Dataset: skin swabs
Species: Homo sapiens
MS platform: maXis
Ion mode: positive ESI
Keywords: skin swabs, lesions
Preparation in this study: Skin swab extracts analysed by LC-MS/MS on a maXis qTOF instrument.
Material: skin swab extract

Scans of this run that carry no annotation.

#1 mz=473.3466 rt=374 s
intense:
473.345
moderate:
227.197, 455.349, 377.326, 228.203
faint:
195.123, 470.313, 121.098, 95.085, 456.353, 161.133, 217.189, 152.114, 242.192, 215.142, 177.162, 456.193, 89.064, 114.051, 289.173, 331.168, 254.139, 81.068, 340.702, 437.333, 227.123, 171.064, 219.167, 453.296, 471.277, 177.124, 265.146, 272.087, 311.164, 193.156, 247.166

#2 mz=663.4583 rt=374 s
intense:
343.222, 325.211
moderate:
344.226, 326.213, 663.455
faint:
341.206, 661.396, 366.239, 345.225, 384.250, 661.882, 89.058, 277.213, 342.205, 177.108, 233.186, 647.435, 545.333, 628.294, 133.085, 329.242, 367.247, 189.122, 315.204, 473.776, 385.245, 386.264, 103.076, 340.159, 345.307, 649.434, 270.137, 400.923, 661.205, 161.123, 147.104

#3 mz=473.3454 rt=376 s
intense:
473.344
moderate:
227.198, 377.325
faint:
177.108, 455.357, 213.165, 413.343, 359.203, 375.286, 267.171, 227.138, 228.204, 287.210, 442.427, 110.106, 357.290, 439.286, 137.138, 195.123, 342.274, 470.765, 471.315, 437.228, 443.343, 464.303, 173.102, 399.288, 119.086, 121.064, 240.269, 127.148, 247.180, 115.073

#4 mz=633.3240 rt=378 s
intense:
633.323
faint:
553.426, 513.373, 133.085, 554.434, 514.374, 553.367, 529.365, 177.111, 89.056, 555.472, 239.086, 331.179, 562.839, 631.482, 604.391, 221.129, 371.229, 247.201, 541.263, 327.211, 335.237, 463.314, 161.114, 263.198, 398.244, 265.105, 178.090, 131.072, 226.868, 291.246, 343.201, 320.218, 531.347, 403.194, 193.044

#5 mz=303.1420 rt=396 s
intense:
167.066, 109.026, 97.026, 197.083
moderate:
159.117, 98.029, 168.070, 139.108, 301.208, 198.083, 175.149, 277.171, 185.125, 251.045, 127.040, 276.862, 286.250, 256.212, 255.202, 258.233, 201.157, 215.091, 274.218, 267.132
faint:
301.249, 283.927

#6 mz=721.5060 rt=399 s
intense:
721.508
moderate:
719.494
faint:
305.245, 177.111, 133.085, 261.221, 175.092, 331.264, 718.551, 306.245, 253.151, 652.771, 165.093, 397.242, 631.732, 309.186, 359.266, 717.555, 365.228, 642.325, 281.173, 623.284, 527.177, 605.415, 147.083, 332.262, 675.469, 175.109, 631.441, 131.104, 553.294, 131.073, 125.133, 307.216, 306.991, 367.084

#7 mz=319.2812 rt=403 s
intense:
151.092, 89.059, 319.278
moderate:
133.084, 107.065, 85.099, 201.160, 113.118, 208.892, 185.129, 257.252, 214.223, 169.184, 253.190, 206.149, 227.180, 152.097, 177.164, 187.133, 317.184, 227.870
faint:
161.122, 221.146, 301.205, 277.250, 257.224

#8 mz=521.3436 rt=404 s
intense:
521.346
moderate:
519.334, 519.832
faint:
147.097, 89.058, 87.042, 133.083, 518.821, 243.168, 203.181, 518.376, 146.089, 323.168, 134.091, 83.081, 155.061, 117.051, 163.146, 282.278, 215.199, 230.186, 518.437, 103.073, 418.228, 476.180, 482.791, 222.133, 123.076, 333.141, 375.274, 162.104, 217.197, 481.020, 303.111, 221.133, 443.332

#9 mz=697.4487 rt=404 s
intense:
697.449
faint:
694.493, 227.118, 227.199, 133.085, 229.211, 599.319, 693.480, 214.136, 161.115, 243.121, 694.747, 585.381, 628.386, 463.258, 695.532, 694.351, 297.243, 288.073, 173.113, 695.441, 228.208, 597.321, 572.861, 301.268, 257.148, 590.272, 297.185, 101.056, 337.211, 519.324, 654.023, 131.106, 695.284, 363.237, 366.267

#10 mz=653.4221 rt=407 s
intense:
653.423
faint:
177.104, 228.131, 650.405, 553.298, 215.203, 651.414, 125.085, 89.057, 272.212, 582.351, 375.219, 133.089, 303.145, 619.426, 349.258, 177.128, 337.252, 593.370, 645.475, 264.826, 175.103, 399.232, 335.753, 650.453, 273.254, 481.276, 650.935, 244.139, 331.773, 520.368, 193.123, 147.099, 650.485, 554.281, 265.163

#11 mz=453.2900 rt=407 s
intense:
453.292, 133.083
moderate:
351.196, 89.057, 351.700, 437.231
faint:
450.784, 254.139, 178.115, 375.194, 221.148, 177.110, 191.125, 245.150, 329.196, 207.119, 168.103, 131.102, 265.165, 406.029, 397.296, 83.083, 165.092, 199.128, 195.054, 438.232, 217.845, 351.268, 236.924, 273.240, 415.262, 155.065

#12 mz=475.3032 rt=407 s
intense:
475.306, 473.358
moderate:
219.169, 117.091, 373.215, 359.292, 455.345, 133.084, 109.099, 87.044, 459.343, 373.705, 383.324, 217.199, 174.960, 266.156, 254.131, 396.254, 206.189, 233.174, 352.716, 328.087, 165.085, 169.190, 229.207, 85.093, 231.169, 423.373, 433.305, 187.149, 225.158, 169.109
